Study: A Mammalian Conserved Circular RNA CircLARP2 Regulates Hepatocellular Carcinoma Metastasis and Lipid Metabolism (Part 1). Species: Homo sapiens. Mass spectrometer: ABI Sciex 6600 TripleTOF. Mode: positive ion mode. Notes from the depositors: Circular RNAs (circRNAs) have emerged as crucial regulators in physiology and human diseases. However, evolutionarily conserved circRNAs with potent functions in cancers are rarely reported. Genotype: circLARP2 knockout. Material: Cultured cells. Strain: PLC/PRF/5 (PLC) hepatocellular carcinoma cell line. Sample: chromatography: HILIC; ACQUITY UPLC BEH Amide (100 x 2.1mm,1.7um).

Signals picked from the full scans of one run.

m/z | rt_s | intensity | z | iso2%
680.874 | 293 | 4.2e3 | - | -
218.267 | 293 | 3.3e3 | - | -
91.053 | 293 | 2.9e3 | - | -
922.882 | 294 | 1.8e4 | - | -
717.959 | 294 | 1.7e4 | - | -
799.966 | 294 | 1.6e4 | - | -
539.978 | 294 | 1.3e4 | - | -
842.879 | 294 | 1.1e4 | - | -
324.021 | 294 | 1.1e4 | - | -
1004.884 | 294 | 1.0e4 | - | -
683.978 | 294 | 8.3e3 | - | -
623.958 | 294 | 8.2e3 | - | -
118.085 | 294 | 7.8e3 | - | -
924.884 | 294 | 6.7e3 | - | -
503.998 | 294 | 6.7e3 | - | -
803.933 | 294 | 5.9e3 | - | -
526.985 | 294 | 5.8e3 | - | -
123.043 | 294 | 5.6e3 | - | -
566.925 | 294 | 5.2e3 | - | -
361.973 | 294 | 3.6e3 | - | -
222.938 | 294 | 2.7e3 | - | -
440.003 | 295 | 1.8e4 | - | -
783.988 | 295 | 1.7e4 | - | -
260.026 | 295 | 1.5e4 | - | -
428.004 | 295 | 1.4e4 | - | -
988.910 | 295 | 1.3e4 | - | -
865.988 | 295 | 1.2e4 | - | -
72.080 | 295 | 1.1e4 | - | -
668.001 | 295 | 1.1e4 | - | -
826.905 | 295 | 9.7e3 | - | -
947.998 | 295 | 8.3e3 | - | -
463.077 | 295 | 8.3e3 | - | -
221.041 | 295 | 7.8e3 | - | -
787.964 | 295 | 7.5e3 | - | -
264.000 | 295 | 7.3e3 | - | -
523.008 | 295 | 6.6e3 | - | -
180.021 | 295 | 6.6e3 | - | -
703.984 | 295 | 6.2e3 | - | -
883.960 | 295 | 5.5e3 | - | -
785.984 | 295 | 5.0e3 | - | -
527.982 | 295 | 5.0e3 | - | -
147.044 | 295 | 4.3e3 | - | -
647.930 | 295 | 3.7e3 | - | -
241.008 | 295 | 3.3e3 | - | -
972.940 | 295 | 1.9e4 | 1 | -
850.020 | 295 | 1.5e4 | - | -
932.016 | 295 | 1.4e4 | - | -
1054.941 | 295 | 1.3e4 | - | -
652.030 | 295 | 1.2e4 | - | -
399.087 | 295 | 7.5e3 | - | -
689.984 | 295 | 7.3e3 | - | -
1014.019 | 295 | 7.2e3 | - | -
592.007 | 295 | 6.7e3 | - | -
122.963 | 295 | 6.2e3 | - | -
488.022 | 295 | 5.2e3 | - | -
770.014 | 295 | 4.7e3 | - | -
800.957 | 295 | 4.6e3 | - | -
206.039 | 295 | 4.5e3 | - | -
867.987 | 295 | 4.1e3 | - | -
554.939 | 295 | 3.9e3 | - | -
144.926 | 295 | 3.9e3 | - | -
570.023 | 295 | 3.3e3 | - | -
834.043 | 296 | 2.0e4 | 1 | -
424.029 | 296 | 1.6e4 | - | -
244.052 | 296 | 1.3e4 | - | -
998.045 | 296 | 9.7e3 | - | -
309.050 | 296 | 9.7e3 | - | -
472.048 | 296 | 9.7e3 | 1 | -
756.012 | 296 | 9.0e3 | 1 | -
674.009 | 296 | 8.6e3 | - | -
882.947 | 296 | 6.0e3 | - | -
964.952 | 296 | 5.8e3 | - | -
1040.973 | 296 | 5.0e3 | - | -
1046.958 | 296 | 4.7e3 | - | -
1096.023 | 296 | 4.1e3 | - | -
1122.973 | 296 | 3.3e3 | - | -
1178.024 | 296 | 2.3e3 | - | -
408.057 | 297 | 1.8e4 | 1 | -
916.043 | 297 | 1.5e4 | - | -
412.030 | 297 | 1.3e4 | - | -
367.975 | 297 | 1.1e4 | - | -
308.046 | 297 | 1.1e4 | - | -
576.035 | 297 | 9.9e3 | - | -
383.111 | 297 | 5.6e3 | - | -
248.027 | 297 | 4.9e3 | - | -
672.039 | 297 | 4.7e3 | - | -
718.941 | 297 | 4.3e3 | - | -
734.040 | 297 | 3.4e3 | - | -
918.044 | 297 | 3.1e3 | - | -
284.089 | 297 | 2.9e3 | - | -
636.055 | 297 | 1.8e4 | 1 | -
1187.003 | 297 | 1.6e4 | 1 | -
740.040 | 297 | 1.2e4 | - | -
570.089 | 297 | 1.1e4 | - | -
982.076 | 297 | 1.1e4 | - | -
1064.076 | 297 | 1.1e4 | - | -
658.036 | 297 | 1.0e4 | 1 | -
899.992 | 297 | 9.4e3 | 1 | -
652.086 | 297 | 7.6e3 | - | -
817.989 | 297 | 7.5e3 | - | -
1063.990 | 297 | 6.4e3 | - | -
982.000 | 297 | 5.9e3 | 1 | -
718.054 | 297 | 5.8e3 | - | -
900.491 | 297 | 5.0e3 | 2 | -
1145.996 | 297 | 5.0e3 | - | -
225.032 | 297 | 4.9e3 | - | -
800.061 | 297 | 4.5e3 | - | -
1146.077 | 297 | 4.5e3 | - | -
941.497 | 297 | 4.2e3 | - | -
595.972 | 297 | 3.7e3 | - | -
920.533 | 297 | 3.7e3 | - | -
982.497 | 297 | 3.2e3 | 2 | -
529.326 | 297 | 3.1e3 | - | -
144.046 | 298 | 1.8e4 | - | -
933.006 | 298 | 1.6e4 | 1 | -
809.999 | 298 | 1.5e4 | 2 | -
769.000 | 298 | 1.3e4 | - | -
727.992 | 298 | 1.2e4 | - | -
892.503 | 298 | 7.8e3 | 2 | -
822.044 | 298 | 7.4e3 | 1 | -
904.043 | 298 | 7.0e3 | - | -
851.503 | 298 | 6.9e3 | 2 | -
447.166 | 298 | 6.4e3 | - | -
1015.509 | 298 | 6.3e3 | 2 | -
406.083 | 298 | 6.3e3 | - | -
871.550 | 298 | 5.8e3 | - | -
693.174 | 298 | 5.2e3 | - | -
616.051 | 298 | 4.7e3 | - | -
882.064 | 298 | 4.2e3 | - | -
882.121 | 298 | 4.1e3 | - | -
830.548 | 298 | 4.0e3 | 2 | -
267.105 | 298 | 3.8e3 | - | -
799.519 | 298 | 3.1e3 | - | -
914.535 | 298 | 2.6e3 | - | -
862.979 | 298 | 2.4e3 | - | -
974.006 | 299 | 1.5e4 | 2 | -
1056.011 | 299 | 1.1e4 | 1 | -
1097.017 | 299 | 1.0e4 | 1 | -
718.116 | 299 | 8.6e3 | - | -
1056.509 | 299 | 6.9e3 | - | -
1179.013 | 299 | 6.8e3 | 1 | -
1097.507 | 299 | 6.3e3 | 2 | -
800.122 | 299 | 6.0e3 | - | -
769.505 | 299 | 5.1e3 | - | -
429.221 | 299 | 5.0e3 | - | -
789.544 | 299 | 3.8e3 | - | -
986.046 | 299 | 3.3e3 | - | -
791.537 | 299 | 3.3e3 | - | -
832.530 | 299 | 2.6e3 | - | -
780.976 | 299 | 2.3e3 | - | -
933.505 | 299 | 8.2e3 | 2 | -
1138.513 | 299 | 5.6e3 | - | -
415.996 | 299 | 5.3e3 | - | -
370.044 | 299 | 4.4e3 | - | -
572.967 | 299 | 2.8e3 | - | -
244.956 | 299 | 2.3e3 | - | -
892.001 | 300 | 1.6e4 | - | -
851.001 | 300 | 1.6e4 | - | -
1138.010 | 300 | 1.0e4 | 1 | -
748.544 | 300 | 6.2e3 | - | -
829.071 | 300 | 4.1e3 | - | -
747.068 | 300 | 3.8e3 | - | -
1122.018 | 300 | 3.6e3 | - | -
106.995 | 300 | 3.0e3 | - | -
750.533 | 300 | 2.9e3 | - | -
299.010 | 300 | 2.7e3 | - | -
911.077 | 300 | 2.6e3 | - | -
698.055 | 300 | 2.6e3 | - | -
497.995 | 301 | 1.1e4 | - | -
661.994 | 301 | 7.7e3 | - | -
169.986 | 301 | 6.2e3 | - | -
908.005 | 301 | 5.0e3 | - | -
785.972 | 301 | 4.2e3 | - | -
397.076 | 301 | 4.0e3 | - | -
990.007 | 301 | 3.3e3 | - | -
665.059 | 301 | 3.3e3 | - | -
534.051 | 301 | 3.1e3 | - | -
1072.011 | 301 | 2.6e3 | - | -
672.990 | 301 | 2.4e3 | - | -
579.998 | 301 | 2.0e4 | 1 | -
333.990 | 301 | 1.4e4 | - | -
1015.007 | 301 | 1.3e4 | - | -
744.001 | 301 | 6.9e3 | 1 | -
826.001 | 301 | 5.6e3 | - | -
982.975 | 301 | 3.4e3 | - | -
911.000 | 301 | 2.8e3 | - | -
654.958 | 301 | 2.7e3 | - | -
1068.058 | 301 | 2.6e3 | - | -
432.656 | 301 | 2.4e3 | - | -
431.664 | 302 | 1.3e4 | - | -
844.524 | 302 | 7.0e3 | - | -
1089.685 | 302 | 6.0e3 | - | -
344.982 | 302 | 3.4e3 | - | -
818.977 | 302 | 3.3e3 | - | -
1085.618 | 302 | 3.1e3 | - | -
664.994 | 302 | 2.8e3 | - | -
1195.991 | 302 | 2.7e3 | - | -
702.970 | 303 | 1.3e4 | - | -
600.013 | 303 | 1.1e4 | - | -
1144.024 | 303 | 1.1e4 | - | -
